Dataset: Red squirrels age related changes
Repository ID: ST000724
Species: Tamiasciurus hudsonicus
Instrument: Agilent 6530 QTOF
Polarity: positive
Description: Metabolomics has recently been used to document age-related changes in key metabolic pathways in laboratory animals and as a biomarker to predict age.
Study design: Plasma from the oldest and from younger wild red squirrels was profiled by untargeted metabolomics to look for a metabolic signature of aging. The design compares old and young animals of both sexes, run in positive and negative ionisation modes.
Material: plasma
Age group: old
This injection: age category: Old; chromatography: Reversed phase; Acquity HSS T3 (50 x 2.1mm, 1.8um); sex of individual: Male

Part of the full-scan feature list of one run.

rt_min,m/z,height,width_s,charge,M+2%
0.67,241.079,3.7e3,3,-,-
0.67,160.014,9.6e3,3,-,-
0.67,276.099,9.4e3,4,-,-
0.67,254.053,5.0e3,2,-,-
0.67,493.023,4.7e3,3,-,-
0.67,189.107,4.0e3,5,-,-
0.67,244.060,3.9e3,3,-,-
0.67,191.079,3.5e3,3,-,-
0.67,190.097,3.0e3,5,-,-
0.67,212.077,2.8e3,3,-,-
0.67,183.051,2.8e3,3,-,-
0.68,187.036,1.8e4,3,-,-
0.68,268.030,1.6e4,3,-,-
0.68,275.150,1.6e4,4,-,-
0.68,175.088,1.6e4,4,-,-
0.68,365.086,1.5e4,3,-,-
0.68,427.076,1.4e4,3,-,-
0.68,197.067,1.2e4,3,-,-
0.68,267.037,1.1e4,3,-,-
0.68,247.178,1.0e4,3,-,-
0.68,173.020,9.3e3,4,-,-
0.68,346.222,8.8e3,3,-,-
0.68,449.059,7.9e3,3,-,-
0.68,287.176,7.7e3,3,-,-
0.68,274.042,7.1e3,2,-,-
0.68,171.051,6.8e3,3,-,-
0.68,233.163,6.4e3,3,-,-
0.68,471.041,5.9e3,3,-,-
0.68,303.204,5.3e3,2,-,-
0.68,161.069,5.2e3,3,-,-
0.68,148.960,5.2e3,3,-,-
0.68,237.010,5.1e3,2,-,-
0.68,245.162,5.1e3,3,-,-
0.68,349.079,4.9e3,2,-,-
0.68,143.092,4.8e3,4,-,-
0.68,286.188,3.9e3,3,-,-
0.68,481.147,3.1e3,2,-,-
0.68,257.052,3.0e3,2,-,-
0.68,515.006,2.9e3,3,-,-
0.68,335.069,2.9e3,3,-,-
